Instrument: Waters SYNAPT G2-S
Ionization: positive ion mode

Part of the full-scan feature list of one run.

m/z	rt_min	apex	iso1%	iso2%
538.162	21.28	4.9e2	-	-
294.929	21.29	5.0e2	-	-
762.218	21.38	6.9e2	-	-
802.249	21.46	5.7e2	-	-
142.036	21.48	6.7e2	-	-
762.221	21.63	5.5e2	-	-
781.141	21.66	5.9e2	-	-
782.148	21.72	6.2e2	-	-
835.230	21.77	9.0e2	-	-
279.093	21.80	6.7e2	23	-
613.181	21.81	5.4e2	-	-
762.227	21.81	4.8e2	-	-
360.958	21.88	5.6e2	-	-
708.127	21.93	5.4e2	-	-
688.206	21.95	5.7e2	-	-
707.133	21.97	7.7e2	-	-
706.131	22.06	1.0e3	-	-
415.036	22.08	5.0e2	31	-
708.131	22.20	4.8e2	-	-
124.087	22.22	6.2e2	-	-
762.217	22.24	8.9e2	-	-
688.199	22.24	6.5e2	-	-
836.238	22.27	6.9e2	55	-
143.030	22.27	6.1e2	-	-
269.303	22.38	8.5e2	-	-
415.037	22.40	5.8e2	-	-
780.150	22.50	1.3e3	-	-
341.019	22.56	5.9e2	-	-
707.135	22.60	7.3e2	-	-
762.215	22.64	7.9e2	-	-
360.956	22.64	5.4e2	-	-
176.875	22.67	6.1e2	-	-
516.539	22.67	5.6e2	-	-
687.200	22.69	1.5e3	-	-
761.225	22.69	1.3e3	-	-
802.245	22.69	6.0e2	32	-
782.147	22.72	5.5e2	-	-
707.128	22.74	9.4e2	-	-
780.155	22.74	8.3e2	-	-
326.377	22.81	8.3e2	-	-
376.931	22.83	5.8e2	-	-
551.630	22.84	9.4e2	-	-
285.331	22.89	5.7e2	-	-
708.128	23.04	5.1e2	-	-
530.525	23.06	5.2e2	33	-
833.240	23.11	2.5e3	-	-
423.199	23.11	5.5e2	-	-
705.137	23.16	8.1e2	-	-
114.893	23.21	5.0e2	-	-
800.245	23.29	1.1e3	70	-
360.960	23.29	6.1e2	-	-
285.334	23.35	6.8e2	-	-
707.137	23.35	5.8e2	-	-
781.156	23.53	5.9e2	-	-
836.244	23.56	5.1e2	-	-
538.162	23.61	5.3e2	34	-
707.133	23.68	6.2e2	-	-
262.982	23.68	4.8e2	-	-
688.199	23.73	6.6e2	-	-
800.256	23.76	6.8e2	-	-
139.915	23.96	5.0e2	-	-
688.196	24.15	6.0e2	-	-
781.151	24.28	8.4e2	51	-
835.247	24.33	6.1e2	-	-
780.155	24.44	1.1e3	49	-
194.154	24.52	5.9e2	-	-
836.241	24.52	5.0e2	-	-
762.209	24.53	6.0e2	-	-
762.220	24.55	1.0e3	22	-
836.233	24.60	6.9e2	25	-
402.408	24.80	5.0e2	-	-
833.226	24.85	7.2e2	-	-
